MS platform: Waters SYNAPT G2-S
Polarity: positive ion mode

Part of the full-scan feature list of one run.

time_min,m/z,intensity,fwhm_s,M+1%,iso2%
0.16,329.845,9.3e2,31,-,-
0.43,411.754,2.4e2,20,-,-
0.57,113.964,2.8e3,35,-,-
0.63,130.086,5.6e3,42,-,-
0.71,156.077,6.5e3,17,-,-
0.71,270.914,5.9e3,37,-,-
0.71,164.930,2.7e3,38,-,-
0.71,189.160,2.0e3,26,-,-
0.77,355.072,7.3e3,29,-,-
0.77,158.041,3.9e3,12,-,-
0.77,102.092,2.8e3,25,-,-
0.86,526.172,7.0e3,14,-,-
0.86,120.102,3.7e3,17,-,-
0.86,309.165,1.6e3,35,-,-
0.92,321.058,2.1e3,26,-,-
1.00,489.112,7.2e3,25,-,-
1.00,399.142,6.7e3,16,-,-
1.00,262.128,6.1e3,38,-,-
1.00,298.096,4.8e3,21,-,-
1.00,100.076,4.5e3,30,-,-
1.00,270.063,4.1e3,25,-,-
1.00,144.066,3.2e3,30,-,-
1.00,244.117,2.9e3,24,-,-
1.00,350.227,2.8e3,21,-,-
1.00,195.003,2.7e3,30,-,-
1.00,306.117,2.4e3,21,-,-
1.00,219.047,2.3e3,30,-,-
1.00,376.116,2.1e3,21,-,-
1.00,116.071,1.9e3,29,-,-
1.00,129.102,1.5e3,35,-,-
1.00,142.948,9.9e2,29,-,-
1.06,346.040,7.4e3,30,-,-
1.06,495.122,7.4e3,21,-,-
1.06,479.149,6.9e3,12,-,-
1.06,362.013,4.9e3,26,-,-
1.06,188.102,3.6e3,26,-,-
1.06,164.988,2.9e3,21,-,-
1.06,126.092,2.4e3,29,-,-
1.06,198.087,1.4e3,26,-,-
1.06,387.007,1.0e3,36,-,-
